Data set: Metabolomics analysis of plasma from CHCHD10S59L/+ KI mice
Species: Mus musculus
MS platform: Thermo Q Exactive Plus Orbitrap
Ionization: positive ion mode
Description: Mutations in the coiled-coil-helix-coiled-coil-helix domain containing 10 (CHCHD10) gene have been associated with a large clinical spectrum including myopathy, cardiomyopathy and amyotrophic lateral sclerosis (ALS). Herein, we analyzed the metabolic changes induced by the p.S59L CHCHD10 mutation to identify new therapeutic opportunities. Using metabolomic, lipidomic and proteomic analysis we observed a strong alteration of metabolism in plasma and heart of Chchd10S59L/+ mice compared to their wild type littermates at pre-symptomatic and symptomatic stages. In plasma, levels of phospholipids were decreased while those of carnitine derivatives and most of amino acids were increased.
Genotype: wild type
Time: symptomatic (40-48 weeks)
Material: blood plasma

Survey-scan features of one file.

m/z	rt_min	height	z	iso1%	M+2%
792.674	1.10	5.3e5	1	57	-
778.658	1.10	4.2e5	-	-	-
762.628	1.10	3.5e5	-	-	-
790.658	1.11	9.6e5	1	44	-
764.643	1.11	9.4e5	1	50	-
766.658	1.11	7.4e5	1	53	-
601.521	1.11	6.8e5	1	49	-
794.653	1.11	4.9e5	-	-	-
778.623	1.11	4.6e5	-	-	-
599.506	1.11	4.3e5	-	-	-
818.653	1.11	4.2e5	-	-	-
820.669	1.11	3.8e5	-	-	-
746.599	1.11	3.3e5	-	-	-
800.644	1.11	3.2e5	-	-	-
867.713	1.11	3.0e5	-	-	-
575.505	1.11	1.1e6	1	42	-
776.642	1.11	7.2e5	1	40	-
259.206	1.11	6.2e5	-	-	-
804.638	1.11	5.5e5	1	60	-
808.668	1.11	5.2e5	1	66	-
780.603	1.11	5.0e5	1	61	79
792.637	1.11	4.8e5	-	-	-
761.594	1.11	4.7e5	-	-	-
675.537	1.11	4.6e5	-	-	-
750.628	1.11	4.3e5	-	-	-
313.290	1.11	3.8e5	-	-	-
846.760	1.11	3.5e5	-	-	-
261.258	1.11	3.4e5	-	-	-
788.606	1.11	3.2e5	-	-	-
802.659	1.11	3.1e5	-	-	-
740.549	1.12	2.1e6	1	64	23
679.568	1.12	2.0e6	1	56	-
712.593	1.12	1.6e6	-	-	-
279.196	1.12	1.6e6	-	-	-
687.574	1.12	1.4e6	1	48	-
869.377	1.12	1.3e6	-	-	-
794.617	1.12	1.2e6	1	48	-
722.611	1.12	1.2e6	1	60	-
189.164	1.12	1.1e6	-	-	-
634.543	1.12	9.9e5	-	-	-
636.558	1.12	9.7e5	1	58	-
211.133	1.12	9.4e5	-	-	-
219.211	1.12	9.3e5	-	-	-
820.632	1.12	8.7e5	1	48	-
780.638	1.12	8.5e5	1	53	-
806.654	1.12	8.2e5	1	61	-
702.556	1.12	7.8e5	-	-	-
302.220	1.12	7.3e5	-	-	-
788.643	1.12	7.1e5	-	-	-
685.559	1.12	6.9e5	-	-	-
610.543	1.12	6.3e5	1	44	-
241.196	1.12	5.5e5	-	-	-
796.631	1.12	5.5e5	-	-	-
711.578	1.12	5.4e5	-	-	-
782.652	1.12	5.3e5	1	58	-
195.102	1.12	5.2e5	-	-	-
790.622	1.12	5.2e5	-	-	-
603.537	1.12	5.0e5	-	-	-
708.581	1.12	5.0e5	-	-	-
764.608	1.12	4.8e5	-	-	-
285.259	1.12	4.7e5	-	-	-
645.563	1.12	4.6e5	-	-	-
766.623	1.12	4.5e5	1	55	-
818.617	1.12	4.1e5	-	-	-
327.217	1.12	4.0e5	-	-	-
774.627	1.12	4.0e5	-	-	-
578.524	1.12	3.7e5	-	-	-
647.542	1.12	2.9e5	-	-	-
609.510	1.12	2.9e5	-	-	-
249.222	1.12	2.9e5	-	-	-
261.186	1.12	1.2e6	-	-	-
219.175	1.12	1.0e6	-	-	-
229.196	1.12	9.8e5	-	-	-
259.243	1.12	7.8e5	-	-	-
710.575	1.12	7.1e5	-	-	-
615.501	1.12	6.5e5	-	-	-
325.202	1.12	5.8e5	-	-	-
734.573	1.12	5.4e5	-	-	-
806.617	1.12	5.2e5	1	48	-
720.596	1.12	5.0e5	-	-	-
273.258	1.12	5.0e5	-	-	-
629.480	1.12	4.6e5	-	-	-
682.615	1.12	3.9e5	-	-	-
608.499	1.12	3.6e5	-	-	-
684.559	1.12	3.5e5	-	-	-
744.576	1.12	3.2e5	-	-	-
832.669	1.12	3.1e5	-	-	-
776.582	1.12	2.9e5	-	-	-
257.227	1.13	1.1e6	-	-	-
760.588	1.13	7.3e5	-	-	-
664.518	1.13	5.6e5	-	-	-
203.144	1.13	5.4e5	-	-	-
822.647	1.13	4.7e5	-	-	-
699.537	1.13	4.3e5	-	-	-
681.487	1.13	4.1e5	-	-	-
573.490	1.13	3.9e5	-	-	-
275.165	1.13	3.9e5	-	-	-
183.139	1.13	3.5e5	-	-	-
265.217	1.13	3.1e5	-	-	-
305.212	1.13	3.1e5	-	-	-
714.606	1.13	1.8e6	1	48	-
243.211	1.13	1.8e6	1	20	-
621.313	1.13	1.4e6	1	38	-
703.568	1.13	1.3e6	1	52	-
695.560	1.13	1.1e6	-	-	-
631.496	1.13	8.8e5	1	48	-
577.521	1.13	8.7e5	-	-	-
215.180	1.13	8.5e5	-	-	-
617.516	1.13	7.5e5	-	-	-
591.500	1.13	7.3e5	-	-	-
233.227	1.13	6.9e5	-	-	-
728.586	1.13	6.9e5	1	68	-
643.535	1.13	6.9e5	-	-	-
626.538	1.13	5.4e5	-	-	-
652.553	1.13	4.6e5	-	-	-
683.369	1.13	4.6e5	-	-	-
686.561	1.13	4.6e5	-	-	-
381.353	1.13	4.2e5	-	-	-
650.538	1.13	4.2e5	-	-	-
336.312	1.13	4.0e5	-	-	-
193.196	1.13	3.3e5	-	-	-
682.581	1.13	3.3e5	-	-	-
752.585	1.13	2.3e6	1	60	-
784.576	1.13	1.4e6	1	60	-
701.553	1.13	1.4e6	-	-	-
640.517	1.13	1.3e6	1	54	-
666.534	1.13	1.3e6	1	43	-
607.496	1.13	1.1e6	-	-	-
605.479	1.13	1.1e6	1	46	-
638.339	1.13	9.3e5	1	36	-
713.596	1.13	9.1e5	-	-	-
642.533	1.13	8.9e5	-	-	-
633.511	1.13	8.9e5	1	54	-
668.548	1.13	8.4e5	-	-	-
589.484	1.13	7.1e5	1	51	-
718.551	1.13	6.9e5	-	-	-
743.563	1.13	6.2e5	-	-	-
680.511	1.13	5.6e5	-	-	-
659.544	1.13	4.9e5	-	-	-
748.612	1.13	4.6e5	-	-	-
223.133	1.13	4.6e5	-	-	-
638.501	1.13	4.5e5	-	-	-
635.547	1.13	4.2e5	-	-	-
724.576	1.13	3.9e5	-	-	-
558.490	1.13	3.4e5	-	-	-
691.533	1.13	3.4e5	-	-	-
157.123	1.13	3.2e5	-	-	-
658.543	1.13	3.1e5	-	-	-
770.595	1.14	1.7e6	1	48	19
733.543	1.14	1.6e6	1	44	-
778.598	1.14	1.3e6	1	39	-
353.233	1.14	1.2e6	1	34	-
661.558	1.14	1.0e6	1	32	-
680.483	1.14	9.4e5	-	-	-
786.591	1.14	9.1e5	1	46	-
648.392	1.14	8.9e5	1	56	-
339.290	1.14	8.1e5	-	-	-
297.186	1.14	7.2e5	-	-	-
337.274	1.14	6.9e5	-	-	-
749.537	1.14	6.7e5	-	-	-
217.196	1.14	6.5e5	-	-	-
554.459	1.14	6.5e5	-	-	-
363.182	1.14	6.0e5	-	-	-
751.552	1.14	5.9e5	-	-	-
397.384	1.14	5.9e5	-	-	-
792.578	1.14	5.8e5	-	-	-
381.192	1.14	5.2e5	-	-	-
711.559	1.14	5.0e5	-	-	-
209.118	1.14	4.9e5	-	-	-
709.544	1.14	4.8e5	-	-	-
626.481	1.14	4.7e5	-	-	-
287.201	1.14	4.3e5	-	-	-
724.538	1.14	4.0e5	-	-	-
707.527	1.14	3.6e5	-	-	-
153.128	1.14	3.4e5	-	-	-
215.144	1.14	3.1e5	-	-	-
365.197	1.14	1.7e6	-	-	-
203.180	1.14	1.0e6	-	-	-
313.181	1.14	7.0e5	-	-	-
329.176	1.14	6.7e5	-	-	-
227.128	1.14	5.1e5	-	-	-
568.474	1.14	5.0e5	-	-	-
305.176	1.14	4.9e5	-	-	-
800.571	1.14	4.8e5	-	-	-
731.527	1.14	3.6e5	-	-	-
71.086	1.14	3.2e5	-	-	-
334.210	1.15	2.0e6	-	-	-
347.186	1.15	1.9e6	1	25	-
165.091	1.15	1.8e6	-	-	-
717.548	1.15	1.2e6	-	-	-
682.366	1.15	1.2e6	-	-	-
721.577	1.15	1.2e6	-	-	-
735.557	1.15	1.1e6	-	-	-
205.123	1.15	9.8e5	-	-	-
313.275	1.15	8.3e5	-	-	-
750.567	1.15	6.9e5	-	-	-
287.274	1.15	6.7e5	-	-	-
249.149	1.15	6.6e5	-	-	-
762.600	1.15	6.4e5	-	-	-
766.562	1.15	6.1e5	-	-	-
345.171	1.15	4.4e5	-	-	-
715.532	1.15	4.4e5	-	-	-
551.412	1.15	4.2e5	-	-	-
591.443	1.15	4.2e5	-	-	-
613.485	1.15	4.1e5	-	-	-
467.375	1.15	3.9e5	-	-	-
201.091	1.15	3.9e5	-	-	-
371.103	1.15	3.7e5	-	-	-
300.205	1.15	3.6e5	-	-	-
171.081	1.15	3.5e5	-	-	-
802.586	1.15	3.3e5	-	-	-
331.191	1.15	2.3e6	1	24	-
431.180	1.15	2.2e6	-	-	-
385.348	1.15	2.0e6	-	-	-
544.365	1.15	1.5e6	1	47	-
419.317	1.15	1.1e6	-	-	-
350.206	1.15	8.5e5	-	-	-
756.609	1.15	7.1e5	-	-	-
383.208	1.15	6.9e5	-	-	-
183.102	1.15	6.4e5	-	-	-
337.025	1.15	6.3e5	-	-	-
556.438	1.15	5.5e5	-	-	-
219.102	1.15	5.2e5	-	-	-
207.102	1.15	4.8e5	-	-	-
502.411	1.15	4.2e5	-	-	-
430.288	1.15	4.0e5	-	-	-
393.229	1.15	3.5e5	-	-	-
794.589	1.15	3.0e5	-	-	-
484.307	1.16	1.9e6	-	-	-
472.335	1.16	1.4e6	1	29	-
380.338	1.16	8.5e5	-	-	-
574.449	1.16	8.4e5	-	-	-
513.286	1.16	7.9e5	-	-	-
233.154	1.16	6.1e5	-	-	-
397.348	1.16	4.5e5	-	-	-
215.107	1.16	3.3e5	-	-	-
460.297	1.16	6.1e5	-	-	-
461.400	1.16	5.3e5	-	-	-
368.216	1.16	4.6e5	-	-	-
381.317	1.16	4.4e5	-	-	-
670.506	1.16	3.6e5	-	-	-
391.285	1.17	9.3e5	-	-	-
432.184	1.17	6.1e5	-	-	-
237.113	1.17	4.6e5	-	-	-
176.107	1.17	8.0e5	-	-	-
500.302	1.17	6.5e5	-	-	-
172.116	1.17	5.2e5	-	-	-
614.481	1.17	4.5e5	-	-	-
385.223	1.17	4.2e5	-	-	-
148.120	1.17	4.2e5	-	-	-
528.428	1.17	3.6e5	-	-	-
299.165	1.17	3.3e5	-	-	-
534.416	1.17	3.2e5	-	-	-
169.086	1.17	2.2e6	-	-	-
326.233	1.17	1.9e6	-	-	-
129.070	1.17	1.5e6	-	-	-
207.123	1.17	1.2e6	-	-	-
249.113	1.17	9.6e5	-	-	-
187.097	1.17	9.5e5	-	-	-
85.065	1.17	8.3e5	-	-	-
273.186	1.17	7.5e5	-	-	-
627.500	1.17	7.0e5	-	-	-
463.379	1.17	6.9e5	-	-	-
187.149	1.17	6.0e5	-	-	-
386.352	1.17	6.0e5	-	-	-
517.337	1.17	5.9e5	-	-	-
383.234	1.17	5.7e5	-	-	-
190.123	1.17	5.6e5	-	-	-
169.102	1.17	5.0e5	-	-	-
251.128	1.17	4.8e5	-	-	-
479.466	1.17	4.7e5	-	-	-
115.039	1.17	4.1e5	-	-	-
104.063	1.18	1.4e6	-	-	-
694.580	1.18	8.3e5	-	-	-
229.123	1.18	7.0e5	-	-	-
301.181	1.18	6.5e5	-	-	-
365.321	1.18	6.4e5	-	-	-
69.071	1.18	5.3e5	-	-	-
201.128	1.18	5.0e5	-	-	-
73.029	1.18	4.9e5	-	-	-
239.128	1.18	4.8e5	-	-	-
205.086	1.18	4.6e5	-	-	-
377.234	1.18	3.9e5	-	-	-
103.055	1.18	1.6e6	-	-	-
327.232	1.18	1.5e6	-	-	-
399.327	1.18	1.3e6	1	36	-
121.065	1.18	1.2e6	-	-	-
128.063	1.18	1.1e6	-	-	-
255.175	1.18	8.1e5	-	-	-
163.076	1.18	7.7e5	-	-	-
199.112	1.18	7.5e5	-	-	-
317.176	1.18	6.5e5	-	-	-
97.029	1.18	6.0e5	-	-	-
308.223	1.18	6.0e5	-	-	-
199.148	1.18	5.5e5	-	-	-
265.108	1.18	5.4e5	-	-	-
205.159	1.18	5.0e5	-	-	-
185.097	1.18	4.7e5	-	-	-
155.071	1.18	4.2e5	-	-	-
231.102	1.18	3.8e5	-	-	-
333.171	1.19	1.4e6	-	-	-
221.118	1.19	1.4e6	-	-	-
343.228	1.19	1.2e6	-	-	-
203.107	1.19	1.2e6	-	-	-
234.149	1.19	1.1e6	-	-	-
201.164	1.19	9.8e5	-	-	-
247.134	1.19	9.5e5	-	-	-
235.170	1.19	9.2e5	-	-	-
321.243	1.19	8.3e5	-	-	-
141.070	1.19	8.1e5	-	-	-
81.034	1.19	7.8e5	-	-	-
223.170	1.19	7.6e5	-	-	-
217.159	1.19	7.5e5	-	-	-
221.154	1.19	6.7e5	-	-	-
305.248	1.19	6.3e5	-	-	-
286.166	1.19	5.7e5	-	-	-
452.396	1.19	5.4e5	-	-	-
155.086	1.19	5.1e5	-	-	-
145.065	1.19	4.4e5	-	-	-
478.463	1.19	1.5e6	-	-	-
171.117	1.19	1.5e6	-	-	-
424.365	1.19	1.3e6	-	-	-
379.249	1.19	9.7e5	-	-	-
187.112	1.19	9.5e5	-	-	-
161.096	1.19	8.6e5	-	-	-
354.265	1.19	6.2e5	-	-	-
285.222	1.19	6.1e5	-	-	-
485.577	1.19	5.3e5	-	-	-
323.259	1.19	5.2e5	-	-	-
129.055	1.19	4.6e5	-	-	-
272.150	1.19	4.4e5	-	-	-
185.133	1.19	4.4e5	-	-	-
396.421	1.19	4.2e5	-	-	-
371.186	1.19	4.1e5	-	-	-
384.239	1.20	2.2e6	-	-	-
179.143	1.20	1.9e6	-	-	-
299.201	1.20	1.8e6	-	-	-
516.334	1.20	1.8e6	-	-	-
366.374	1.20	1.8e6	-	-	-
207.138	1.20	1.6e6	-	-	-
116.053	1.20	1.5e6	-	-	-
341.212	1.20	1.5e6	-	-	-
624.501	1.20	1.5e6	-	-	-
325.217	1.20	1.4e6	-	-	-
206.155	1.20	1.2e6	-	-	-
450.432	1.20	1.0e6	-	-	-
143.086	1.20	8.7e5	-	-	-
652.495	1.20	7.5e5	-	-	-
440.229	1.20	6.8e5	-	-	-
263.201	1.20	6.5e5	-	-	-
259.170	1.20	6.4e5	-	-	-
249.185	1.20	6.0e5	-	-	-
219.139	1.20	5.5e5	-	-	-
281.248	1.20	4.1e5	-	-	-
299.259	1.20	4.0e5	-	-	-
368.390	1.20	2.3e6	-	-	-
256.228	1.20	1.9e6	-	-	-
123.117	1.20	1.7e6	-	-	-
69.070	1.20	1.1e6	-	-	-
251.201	1.20	9.5e5	-	-	-
192.147	1.20	9.4e5	-	-	-
307.227	1.20	8.9e5	-	-	-
269.212	1.20	7.4e5	-	-	-
399.194	1.20	6.9e5	-	-	-
254.095	1.20	6.7e5	-	-	-
167.107	1.20	5.5e5	-	-	-
298.312	1.21	2.4e6	-	-	-
424.380	1.21	2.1e6	-	-	-
354.374	1.21	2.0e6	-	-	-
499.270	1.21	1.7e6	-	-	-
321.316	1.21	1.7e6	-	-	-
454.391	1.21	1.1e6	-	-	-
543.345	1.21	8.5e5	-	-	-
289.217	1.21	6.1e5	-	-	-
83.086	1.21	2.5e6	-	-	-
214.181	1.21	2.1e6	-	-	-
518.313	1.21	2.1e6	-	-	-
408.385	1.21	2.0e6	-	-	-
309.207	1.21	1.8e6	-	-	-
507.273	1.21	1.6e6	-	-	-
326.342	1.21	1.5e6	-	-	-
400.234	1.21	1.3e6	-	-	-
325.238	1.21	1.3e6	-	-	-
227.165	1.21	1.2e6	-	-	-
245.175	1.21	1.2e6	-	-	-
224.165	1.21	1.2e6	-	-	-
272.223	1.21	1.1e6	-	-	-
516.297	1.21	1.0e6	-	-	-
523.247	1.21	1.0e6	-	-	-
399.148	1.21	9.8e5	-	-	-
413.245	1.21	7.7e5	-	-	-
382.405	1.21	6.4e5	-	-	-
205.196	1.21	5.6e5	-	-	-
238.100	1.21	1.8e6	-	-	-
249.170	1.21	1.7e6	-	-	-
277.181	1.21	1.5e6	-	-	-
191.107	1.21	9.1e5	-	-	-
167.071	1.21	8.4e5	-	-	-
180.175	1.21	8.0e5	-	-	-
438.395	1.21	6.4e5	-	-	-
